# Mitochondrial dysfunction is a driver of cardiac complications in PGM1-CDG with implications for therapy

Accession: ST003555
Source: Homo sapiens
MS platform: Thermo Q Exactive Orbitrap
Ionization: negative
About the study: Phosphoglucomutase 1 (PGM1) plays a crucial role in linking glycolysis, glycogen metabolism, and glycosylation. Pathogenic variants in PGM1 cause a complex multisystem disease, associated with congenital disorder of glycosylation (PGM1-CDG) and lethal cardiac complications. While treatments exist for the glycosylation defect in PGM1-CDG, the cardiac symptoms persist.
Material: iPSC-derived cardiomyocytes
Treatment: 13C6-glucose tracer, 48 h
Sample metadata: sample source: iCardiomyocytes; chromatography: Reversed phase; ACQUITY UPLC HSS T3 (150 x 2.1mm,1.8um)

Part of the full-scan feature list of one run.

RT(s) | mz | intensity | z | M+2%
1761 | 643.443 | 6.1e5 | 1 | -
1761 | 293.187 | 5.7e5 | - | -
1761 | 309.254 | 5.3e5 | - | -
1761 | 347.269 | 9.1e5 | - | -
1762 | 368.243 | 9.5e5 | 1 | -
1762 | 180.176 | 4.7e5 | - | -
1763 | 371.291 | 1.2e7 | 1 | -
1763 | 89.025 | 4.1e6 | - | -
1763 | 75.009 | 2.4e6 | - | -
1764 | 397.226 | 1.1e6 | 1 | -
1764 | 386.291 | 4.0e6 | 1 | -
1764 | 334.238 | 2.6e6 | 1 | -
1764 | 441.333 | 7.1e5 | - | -
1764 | 464.302 | 7.0e5 | 1 | -
1764 | 414.333 | 5.8e5 | - | -
1765 | 354.312 | 5.2e5 | - | -
1765 | 183.139 | 4.5e5 | - | -
1765 | 130.944 | 1.4e7 | - | -
1765 | 429.297 | 1.0e6 | 1 | -
1765 | 385.343 | 5.1e5 | - | -
1766 | 369.275 | 4.2e6 | 1 | -
1767 | 184.134 | 4.9e5 | - | -
1768 | 348.253 | 4.5e5 | - | -
1768 | 402.276 | 4.4e5 | - | -
1768 | 441.253 | 4.5e5 | - | -
1768 | 364.269 | 4.3e5 | - | -
1769 | 313.238 | 8.8e5 | - | -
1769 | 332.244 | 6.3e5 | - | -
1770 | 357.275 | 5.5e6 | 1 | -
1770 | 223.170 | 7.1e5 | - | -
1770 | 297.254 | 5.5e5 | - | -
1770 | 156.139 | 5.0e5 | - | -
1770 | 353.280 | 2.4e6 | - | -
1770 | 421.226 | 2.3e6 | 1 | -
1770 | 382.259 | 8.0e5 | - | -
1770 | 578.491 | 5.8e5 | - | -
1770 | 491.349 | 5.0e5 | - | -
1770 | 361.270 | 4.3e5 | - | -
1771 | 222.315 | 3.2e6 | - | -
1772 | 354.283 | 5.1e5 | - | -
1772 | 337.285 | 1.7e6 | 1 | -
1773 | 397.307 | 1.3e6 | 1 | -
1773 | 536.407 | 8.4e5 | 1 | -
1773 | 323.189 | 5.8e5 | - | -
1774 | 366.264 | 1.4e6 | 1 | -
1774 | 281.106 | 4.4e5 | - | -
1774 | 221.308 | 4.8e6 | - | -
1774 | 341.127 | 2.2e6 | 1 | 10
1774 | 415.354 | 1.0e6 | 1 | -
1774 | 451.354 | 8.5e5 | 1 | -
1774 | 377.317 | 5.3e5 | - | -
1775 | 449.302 | 2.2e6 | 1 | -
1775 | 250.145 | 2.1e6 | 1 | -
1775 | 529.302 | 1.9e6 | 1 | -
1775 | 220.302 | 1.3e6 | - | -
1776 | 430.365 | 5.2e6 | 1 | -
1776 | 359.254 | 1.0e6 | 1 | -
1776 | 382.296 | 4.4e5 | - | -
1776 | 293.179 | 4.7e6 | 1 | 5
1776 | 370.343 | 1.1e6 | 1 | -
1777 | 130.944 | 1.2e7 | - | -
1777 | 270.207 | 9.9e5 | 1 | -
1778 | 262.181 | 7.4e5 | - | -
1778 | 295.202 | 1.3e6 | 1 | -
1778 | 466.365 | 5.9e5 | - | -
1778 | 336.217 | 5.4e5 | - | -
1779 | 430.329 | 1.1e6 | - | -
1779 | 542.454 | 5.5e5 | - | -
1780 | 199.170 | 3.5e6 | 1 | -
1780 | 297.243 | 2.8e6 | 1 | -
1781 | 352.248 | 1.4e6 | 1 | -
1781 | 421.307 | 1.1e6 | 1 | -
1781 | 324.254 | 1.1e6 | 1 | -
1782 | 372.294 | 5.9e5 | - | -
1782 | 362.254 | 3.1e6 | 1 | -
1783 | 205.160 | 5.1e6 | 1 | -
1783 | 439.318 | 1.2e6 | - | -
1783 | 269.187 | 6.7e5 | - | -
1783 | 165.041 | 6.2e5 | - | -
1785 | 379.296 | 1.0e6 | 1 | -
1786 | 346.249 | 1.6e6 | 1 | -
1786 | 428.313 | 1.0e6 | 1 | -
1786 | 657.459 | 4.6e5 | 1 | -
1787 | 380.280 | 5.8e6 | 1 | -
1787 | 414.286 | 9.4e5 | 1 | -
1787 | 354.264 | 7.4e5 | - | -
1787 | 320.259 | 6.2e5 | - | -
1789 | 413.302 | 1.4e7 | 1 | 3
1789 | 192.139 | 7.7e5 | - | -
1789 | 422.383 | 6.1e5 | - | -
1789 | 130.944 | 1.4e7 | - | -
1789 | 272.223 | 3.6e6 | 1 | -
1789 | 139.077 | 2.6e6 | 1 | -
1789 | 389.257 | 1.8e6 | 1 | 24
1789 | 399.286 | 1.0e6 | 1 | -
1789 | 213.197 | 4.9e5 | - | -
1790 | 296.223 | 2.3e6 | 1 | -
1790 | 482.360 | 5.4e5 | - | -
1790 | 422.339 | 4.7e5 | - | -
1793 | 284.223 | 6.0e6 | 1 | -
1793 | 340.248 | 9.7e5 | 1 | -
1793 | 319.227 | 6.5e5 | - | -
1793 | 247.170 | 5.8e5 | - | -
1793 | 320.199 | 5.0e5 | - | -
1793 | 400.307 | 4.7e6 | 1 | -
1793 | 330.228 | 9.6e5 | 1 | -
1794 | 429.333 | 1.8e6 | 1 | -
1794 | 407.291 | 9.2e5 | 1 | -
1794 | 653.301 | 6.6e5 | 1 | -
1794 | 347.269 | 6.3e5 | - | -
1794 | 463.149 | 4.6e5 | - | -
1795 | 453.333 | 2.0e6 | - | -
1795 | 129.056 | 2.3e6 | - | -
1795 | 424.343 | 1.6e6 | 1 | 13
1795 | 297.254 | 1.3e6 | 1 | -
1795 | 227.213 | 7.1e5 | - | -
1797 | 433.307 | 1.8e6 | 1 | -
1797 | 454.337 | 4.8e5 | - | -
1797 | 421.380 | 2.2e6 | - | -
1797 | 441.297 | 9.6e5 | 1 | -
1798 | 397.307 | 2.3e6 | 1 | -
1798 | 337.285 | 1.2e6 | - | -
1798 | 337.205 | 7.5e5 | - | -
1798 | 462.152 | 6.1e5 | - | -
1800 | 362.269 | 6.6e5 | - | -
1800 | 371.291 | 2.3e6 | 1 | -
1801 | 453.370 | 1.2e6 | 1 | -
1801 | 335.270 | 1.1e6 | 1 | -
1801 | 550.459 | 1.1e6 | 1 | -
1803 | 485.360 | 1.1e6 | 1 | -
1804 | 401.131 | 1.5e6 | - | -
1804 | 424.306 | 8.9e5 | 1 | -
1804 | 531.318 | 5.9e5 | - | -
1805 | 505.302 | 2.0e6 | - | -
1805 | 483.344 | 1.2e6 | 1 | -
1805 | 500.371 | 4.4e5 | - | -
1805 | 130.944 | 1.2e7 | - | -
1805 | 320.259 | 8.5e5 | 1 | -
1805 | 356.235 | 5.8e5 | - | -
1806 | 380.280 | 1.1e7 | 1 | 3
1806 | 376.270 | 3.0e6 | 1 | 6
1806 | 413.338 | 1.3e6 | 1 | -
1806 | 192.139 | 7.3e5 | - | -
1806 | 366.264 | 6.4e5 | - | -
1806 | 269.187 | 4.8e5 | - | -
1806 | 368.280 | 1.3e6 | 1 | -
1806 | 467.349 | 1.3e6 | 1 | -
1806 | 353.316 | 5.5e5 | - | -
1806 | 506.306 | 5.1e5 | - | -
1807 | 461.152 | 3.5e6 | - | -
1808 | 437.108 | 4.9e5 | - | -
1808 | 449.338 | 4.6e5 | - | -
1808 | 144.103 | 5.7e5 | - | -
1808 | 509.289 | 5.5e5 | - | -
1808 | 381.231 | 5.2e5 | - | -
1809 | 299.233 | 4.3e6 | 1 | -
1809 | 271.228 | 2.9e6 | 1 | 14
1809 | 272.223 | 2.5e6 | 1 | -
1809 | 484.376 | 5.3e5 | - | -
1809 | 369.275 | 2.1e6 | 1 | -
1809 | 429.297 | 1.3e6 | 1 | -
1809 | 342.264 | 1.1e6 | 1 | -
1809 | 653.301 | 6.7e5 | 1 | -
1811 | 250.343 | 3.6e6 | 1 | -
1811 | 238.343 | 3.2e6 | - | -
1811 | 455.328 | 6.0e5 | 1 | -
1812 | 299.259 | 1.3e6 | - | -
1812 | 249.336 | 8.7e5 | - | -
1812 | 225.186 | 7.5e5 | - | -
1812 | 465.406 | 4.6e5 | - | -
1813 | 130.944 | 1.2e7 | - | -
1813 | 238.343 | 4.2e6 | - | -
1813 | 142.124 | 4.2e6 | - | -
1813 | 283.239 | 4.1e6 | 1 | -
1813 | 197.155 | 2.0e6 | 1 | -
1813 | 405.287 | 1.8e6 | 1 | -
1813 | 376.262 | 1.4e6 | 1 | 31
1813 | 405.311 | 6.0e5 | - | -
1813 | 481.329 | 1.2e6 | 1 | -
1813 | 386.291 | 9.2e5 | 1 | -
1813 | 340.285 | 5.0e5 | - | -
1814 | 365.280 | 1.8e6 | 1 | -
1814 | 237.337 | 1.1e6 | - | -
1815 | 441.370 | 7.7e5 | 1 | -
1815 | 239.346 | 5.8e5 | - | -
1815 | 493.329 | 6.1e5 | 1 | -
1816 | 393.312 | 2.0e6 | 1 | -
1816 | 388.285 | 5.3e5 | - | -
1816 | 442.292 | 6.2e5 | - | -
1816 | 382.270 | 5.5e5 | - | -
1817 | 438.359 | 6.4e6 | 1 | 4
1817 | 411.286 | 8.8e5 | 1 | -
1817 | 487.354 | 5.5e5 | - | -
1817 | 384.254 | 5.0e5 | - | -
1817 | 417.210 | 4.6e5 | - | -
1817 | 319.227 | 1.4e6 | 1 | -
1817 | 426.370 | 5.6e5 | - | -
1818 | 213.186 | 9.5e5 | - | -
1819 | 284.223 | 5.6e6 | 1 | -
1819 | 431.313 | 1.3e6 | 1 | -
1819 | 345.194 | 6.4e5 | - | -
1820 | 406.296 | 6.0e5 | - | -
1820 | 114.092 | 2.4e6 | 1 | -
1820 | 416.301 | 1.9e6 | - | -
1820 | 108.996 | 1.5e6 | - | -
1820 | 391.274 | 1.3e6 | - | -
1820 | 351.253 | 6.8e5 | - | -
1821 | 393.294 | 4.3e5 | - | -
1821 | 428.349 | 4.2e6 | 1 | -
1821 | 368.328 | 2.0e6 | 1 | -
1823 | 196.171 | 2.1e6 | - | -
1823 | 468.381 | 6.2e5 | 1 | -
1823 | 481.401 | 6.1e5 | - | -
1823 | 408.359 | 5.9e5 | 1 | -
1824 | 75.009 | 2.5e6 | - | -
1824 | 85.029 | 4.7e5 | - | -
1825 | 354.264 | 5.5e6 | 1 | -
1826 | 417.333 | 1.2e6 | 1 | -
1826 | 381.275 | 4.5e5 | - | -
1827 | 415.354 | 1.4e6 | 1 | -
1827 | 564.475 | 4.3e5 | - | -
1827 | 397.307 | 1.2e6 | 1 | -
1827 | 471.381 | 6.3e5 | 1 | -
1827 | 417.305 | 5.2e5 | - | -
1828 | 455.349 | 5.2e5 | - | -
1828 | 415.317 | 1.3e7 | 1 | 3
1828 | 401.302 | 1.3e6 | 1 | -
1828 | 403.273 | 9.2e5 | - | -
1828 | 497.416 | 7.7e5 | - | -
1829 | 227.213 | 6.8e6 | 1 | -
1829 | 427.318 | 5.4e6 | 1 | -
1829 | 139.077 | 1.2e6 | - | -
1829 | 304.228 | 1.1e6 | 1 | -
1829 | 366.312 | 4.4e5 | - | -
1830 | 158.119 | 1.3e7 | 1 | -
1830 | 496.412 | 2.7e6 | - | -
1830 | 512.407 | 4.6e5 | - | -
1832 | 248.202 | 2.2e6 | 1 | -
1832 | 240.233 | 7.6e5 | - | -
1833 | 413.374 | 4.7e6 | 1 | 3
1833 | 272.223 | 1.1e6 | 1 | -
1833 | 486.391 | 6.6e5 | - | -
1834 | 251.201 | 2.9e6 | 1 | -
1834 | 335.270 | 1.1e6 | 1 | -
1834 | 403.296 | 9.2e5 | 1 | -
1834 | 434.303 | 6.0e5 | 1 | -
1834 | 393.294 | 4.7e5 | - | -
1834 | 463.318 | 1.7e6 | 1 | -
1834 | 425.338 | 7.3e5 | - | -
1835 | 340.285 | 5.3e5 | - | -
1837 | 501.355 | 8.5e5 | 1 | -
1837 | 254.371 | 1.7e6 | - | -
1838 | 112.040 | 6.1e5 | - | -
1838 | 486.428 | 5.2e5 | - | -
1838 | 130.944 | 1.0e7 | - | -
1838 | 421.307 | 2.5e6 | 1 | -
1838 | 353.280 | 1.7e6 | 1 | -
1839 | 526.459 | 1.1e6 | 1 | -
1839 | 409.343 | 7.5e5 | 1 | -
1839 | 123.012 | 6.5e5 | - | -
1839 | 424.343 | 6.6e5 | 1 | -
1839 | 500.407 | 5.1e5 | - | -
1839 | 234.976 | 5.1e5 | - | -
1840 | 378.337 | 4.6e6 | 1 | 4
1840 | 423.359 | 7.6e5 | 1 | -
1842 | 213.186 | 5.0e5 | - | -
1842 | 172.098 | 3.0e6 | - | -
1842 | 212.166 | 2.2e6 | 1 | -
1842 | 369.275 | 1.5e6 | - | -
1842 | 338.269 | 9.3e5 | 1 | -
1844 | 599.320 | 1.2e6 | - | -
1844 | 499.339 | 8.2e5 | 1 | -
1844 | 125.097 | 4.7e5 | - | -
1846 | 401.338 | 1.4e6 | - | -
1846 | 429.397 | 7.0e5 | - | -
1846 | 324.254 | 5.0e5 | - | -
1846 | 130.944 | 1.2e7 | - | -
1846 | 251.352 | 9.2e6 | - | -
1847 | 214.071 | 2.6e6 | - | -
1847 | 414.314 | 7.9e5 | - | -
1847 | 152.035 | 7.5e5 | - | -
1847 | 403.317 | 6.9e5 | - | -
1847 | 694.695 | 5.8e5 | - | -
1847 | 509.765 | 5.2e5 | - | -
1847 | 483.380 | 2.4e6 | 1 | -
1847 | 558.420 | 8.4e5 | 1 | -
1847 | 564.475 | 5.1e5 | - | -
1847 | 370.278 | 4.7e5 | - | -
1847 | 459.335 | 4.6e5 | - | -
1848 | 413.497 | 4.8e6 | - | -
1848 | 489.277 | 3.1e6 | 1 | -
1848 | 678.737 | 1.8e6 | 1 | -
1848 | 286.362 | 8.3e5 | - | -
1848 | 593.648 | 5.7e5 | - | -
1848 | 521.591 | 4.9e5 | - | -
1848 | 85.030 | 4.7e5 | - | -
1848 | 393.294 | 4.7e5 | - | -
1848 | 384.173 | 4.3e5 | - | -
1849 | 586.646 | 1.4e7 | 1 | 9
1849 | 633.716 | 4.6e6 | 1 | 14
1849 | 531.732 | 2.8e6 | - | -
1849 | 759.663 | 1.8e6 | 1 | -
1849 | 664.721 | 1.1e6 | - | -
1849 | 337.377 | 1.1e6 | - | -
1849 | 253.820 | 8.9e5 | - | -
1849 | 701.734 | 7.1e5 | - | -
1849 | 612.691 | 6.7e5 | - | -
1849 | 596.696 | 5.9e5 | - | -
1849 | 239.060 | 5.4e5 | - | -
1849 | 682.768 | 4.9e5 | - | -
1849 | 214.082 | 4.5e5 | - | -
1849 | 462.346 | 4.5e5 | - | -
1849 | 598.675 | 4.3e5 | - | -
1849 | 600.662 | 4.7e6 | 1 | -
1849 | 610.675 | 2.5e6 | 1 | -
1849 | 364.374 | 2.5e6 | 1 | -
1849 | 287.368 | 2.4e6 | - | -
1849 | 252.022 | 9.8e5 | - | -
1849 | 893.648 | 9.2e5 | 1 | -
1849 | 432.385 | 8.7e5 | - | -
1849 | 290.347 | 7.3e5 | - | -
1849 | 483.538 | 5.9e5 | - | -
1849 | 608.660 | 5.9e5 | - | -
1849 | 774.681 | 5.4e5 | - | -
1849 | 298.363 | 5.0e5 | - | -
1849 | 293.175 | 4.3e5 | - | -
1850 | 300.376 | 6.4e6 | 1 | -
1850 | 312.379 | 1.8e6 | - | -
1850 | 632.710 | 1.3e6 | - | -
1850 | 376.321 | 1.2e6 | - | -
1850 | 256.751 | 1.0e6 | - | -
1850 | 254.923 | 1.0e6 | - | -
1850 | 530.370 | 9.8e5 | - | -
1850 | 504.718 | 8.7e5 | - | -
1850 | 725.726 | 8.4e5 | 1 | -
1850 | 138.020 | 5.7e5 | - | -
1850 | 239.202 | 4.5e5 | - | -
1850 | 392.276 | 4.4e5 | - | -
1850 | 250.346 | 9.5e6 | - | -
1850 | 506.731 | 9.1e6 | - | -
1850 | 313.385 | 8.9e6 | - | -
1850 | 116.929 | 4.1e6 | - | -
1850 | 505.725 | 2.5e6 | - | -
1850 | 257.378 | 2.4e6 | - | -
1850 | 73.030 | 2.1e6 | - | -
1850 | 255.381 | 1.8e6 | - | -
1850 | 599.655 | 1.8e6 | - | -
1850 | 350.358 | 1.8e6 | 1 | -
1850 | 530.725 | 1.5e6 | - | -
1850 | 414.500 | 1.2e6 | - | -
1850 | 363.367 | 8.5e5 | - | -
1850 | 609.669 | 6.3e5 | - | -
1850 | 467.453 | 5.8e5 | - | -
1850 | 658.685 | 4.7e5 | - | -
1850 | 537.586 | 4.7e5 | - | -
1851 | 130.944 | 1.4e7 | - | -
1851 | 413.374 | 5.9e6 | 1 | 6
1851 | 585.640 | 4.3e6 | - | -
1851 | 299.370 | 2.1e6 | - | -
1851 | 412.490 | 1.8e6 | - | -
1851 | 248.333 | 1.1e6 | - | -
1851 | 240.233 | 8.7e5 | - | -
1851 | 576.648 | 7.5e5 | - | -
1851 | 773.678 | 7.0e5 | - | -
1851 | 698.295 | 6.8e5 | - | -
1851 | 663.737 | 5.9e5 | - | -
1851 | 286.238 | 5.4e5 | - | -
1851 | 699.725 | 5.2e5 | - | -
1851 | 433.388 | 5.1e5 | - | -
1851 | 471.323 | 4.7e5 | - | -
1851 | 745.648 | 4.6e5 | - | -
1851 | 249.340 | 2.7e6 | - | -
1851 | 255.557 | 2.5e6 | - | -
1851 | 382.295 | 2.2e6 | 1 | -
1851 | 577.654 | 1.9e6 | 1 | -
1851 | 252.023 | 7.7e5 | - | -
1851 | 299.258 | 6.2e5 | - | -
1851 | 191.020 | 5.9e5 | - | -
1851 | 529.719 | 5.4e5 | - | -
1851 | 346.238 | 5.3e5 | - | -
1851 | 334.361 | 4.4e5 | - | -
1852 | 254.356 | 2.2e6 | - | -
1852 | 254.352 | 1.5e6 | - | -
1852 | 578.533 | 9.4e5 | 1 | -
1852 | 254.391 | 7.8e5 | - | -
1852 | 778.707 | 6.8e5 | - | -
1852 | 662.705 | 6.3e5 | - | -
1852 | 253.820 | 5.7e5 | - | -
1852 | 247.327 | 5.6e5 | - | -
1852 | 288.372 | 5.3e5 | - | -
1853 | 254.349 | 9.9e5 | - | -
1853 | 532.735 | 8.2e5 | - | -
1853 | 254.335 | 7.0e5 | - | -
1853 | 572.436 | 5.8e5 | - | -
1853 | 648.727 | 5.2e5 | - | -
1853 | 443.304 | 4.7e5 | - | -
1853 | 468.381 | 6.7e5 | - | -
1853 | 380.280 | 6.3e5 | - | -
1854 | 255.558 | 1.6e6 | - | -
1854 | 252.351 | 8.5e5 | - | -
